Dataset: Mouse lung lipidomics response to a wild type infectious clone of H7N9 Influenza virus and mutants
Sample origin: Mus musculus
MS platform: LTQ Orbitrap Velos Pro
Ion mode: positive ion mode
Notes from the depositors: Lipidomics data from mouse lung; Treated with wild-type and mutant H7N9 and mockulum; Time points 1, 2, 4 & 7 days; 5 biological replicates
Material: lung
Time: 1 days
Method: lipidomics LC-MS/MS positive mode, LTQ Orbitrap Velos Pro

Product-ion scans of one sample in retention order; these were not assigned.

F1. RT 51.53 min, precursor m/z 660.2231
Peak, Mass, Rel. Int.
1, 163.0602, 6
2, 165.0573, 4
3, 184.0734, 8
4, 237.0792, 92
5, 238.0798, 55
6, 239.0759, 100
7, 240.0770, 21
8, 241.0728, 12
9, 311.0974, 4
10, 313.0953, 8

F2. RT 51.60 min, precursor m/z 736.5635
Peak, Mass, Rel. Int.
1, 124.9997, 3
2, 184.0732, 100
3, 185.0769, 33
4, 186.0777, 34
5, 187.0811, 9

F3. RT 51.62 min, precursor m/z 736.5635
Peak, Mass, Rel. Int.
1, 183.9853, 100
2, 184.9873, 41
3, 186.0100, 39
4, 186.9997, 10

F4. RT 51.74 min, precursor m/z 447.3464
Peak, Mass, Rel. Int.
1, 85.1103, 16
2, 99.0958, 16
3, 141.0870, 72
4, 148.9968, 5
5, 288.2347, 8
6, 289.1517, 100
7, 307.1533, 34
8, 431.1115, 5

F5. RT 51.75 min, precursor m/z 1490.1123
Peak, Mass, Rel. Int.
1, 706.5466, 8
2, 707.5646, 10
3, 708.6474, 7
4, 732.5538, 89
5, 746.6776, 14
6, 758.5615, 100
7, 772.6255, 13
8, 782.6467, 8
9, 783.5970, 13
10, 784.5965, 10
11, 915.6219, 6
12, 941.6272, 6
13, 1431.0786, 7

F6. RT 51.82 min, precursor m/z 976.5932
Peak, Mass, Rel. Int.
1, 308.2009, 19
2, 538.2976, 13
3, 569.6523, 15
4, 578.4281, 12
5, 616.7030, 20
6, 627.6000, 15
7, 651.6388, 27
8, 652.4181, 14
9, 694.6824, 18
10, 701.7059, 15
11, 707.4655, 13
12, 720.6141, 34
13, 760.5969, 14
14, 768.5645, 13
15, 793.6492, 17
16, 798.5254, 20
17, 804.6091, 18
18, 821.1932, 18
19, 833.0107, 18
20, 846.6205, 24
21, 882.7850, 20
22, 895.8862, 22
23, 915.9222, 34
24, 916.7169, 48
25, 917.7599, 36
26, 918.6975, 21
27, 930.1051, 15
28, 958.7614, 100

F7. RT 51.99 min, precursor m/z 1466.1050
Peak, Mass, Rel. Int.
1, 732.6224, 61
2, 733.5919, 100
3, 734.5737, 56
4, 746.6207, 8
5, 747.6123, 16
6, 748.6846, 12
7, 916.6962, 5
8, 917.7341, 4
9, 1407.1017, 6

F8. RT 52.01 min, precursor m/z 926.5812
Peak, Mass, Rel. Int.
1, 312.1742, 21
2, 505.3801, 23
3, 527.7078, 21
4, 553.4310, 26
5, 579.8501, 27
6, 605.5292, 29
7, 612.5450, 22
8, 622.5870, 18
9, 652.6046, 23
10, 661.4921, 33
11, 700.5424, 26
12, 732.0381, 32
13, 732.9314, 38
14, 750.4185, 22
15, 753.8026, 63
16, 780.6196, 17
17, 791.5206, 31
18, 794.5688, 31
19, 804.7987, 29
20, 808.7201, 21
21, 834.6270, 26
22, 866.5616, 61
23, 867.6993, 100
24, 868.9440, 20
25, 871.6868, 30
26, 894.7689, 38
27, 908.9144, 100
28, 909.6824, 26

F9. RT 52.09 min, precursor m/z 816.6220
Peak, Mass, Rel. Int.
1, 183.9900, 20
2, 629.5206, 5
3, 630.6074, 6
4, 631.5859, 65
5, 675.5575, 100
6, 756.7301, 4
7, 757.5317, 5
8, 758.6001, 33
9, 798.6349, 17

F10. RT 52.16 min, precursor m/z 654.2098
Peak, Mass, Rel. Int.
1, 184.0593, 100
2, 185.0663, 18
3, 237.0669, 47
4, 311.0526, 19
5, 331.0904, 16
6, 341.3750, 36
7, 342.3050, 19
8, 367.3575, 21
9, 369.3722, 26
10, 387.2321, 47
11, 388.1944, 38
12, 396.3839, 15
13, 397.4415, 13
14, 416.2039, 12
15, 470.4477, 12
16, 479.5606, 11
17, 573.5328, 12
18, 591.4799, 21
19, 593.4901, 16
20, 594.4715, 59
21, 595.4691, 23
22, 597.3654, 12
23, 598.4260, 12
24, 608.5571, 41
25, 609.4993, 24
26, 618.5185, 14
27, 635.6346, 92
28, 636.5353, 86

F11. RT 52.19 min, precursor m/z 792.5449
Peak, Mass, Rel. Int.
1, 183.9908, 5
2, 505.1202, 7
3, 649.5890, 8
4, 650.6363, 19
5, 651.5690, 100
6, 743.0923, 15
7, 757.1686, 5

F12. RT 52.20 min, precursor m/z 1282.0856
Peak, Mass, Rel. Int.
1, 538.1865, 17
2, 566.4402, 21
3, 601.1376, 29
4, 603.6486, 16
5, 605.6816, 11
6, 621.3279, 17
7, 631.3875, 11
8, 659.6732, 14
9, 733.6409, 26
10, 754.5249, 12
11, 758.6475, 63
12, 772.6262, 53
13, 782.6115, 22
14, 783.5575, 14
15, 786.5332, 27
16, 801.0327, 76
17, 935.8406, 45
18, 1011.7997, 19
19, 1068.8843, 18
20, 1100.0380, 34
21, 1110.7241, 16
22, 1165.0675, 21
23, 1203.9669, 14
24, 1224.1482, 15
25, 1225.0535, 25
26, 1247.6793, 23
27, 1264.0212, 100
28, 1265.1487, 77
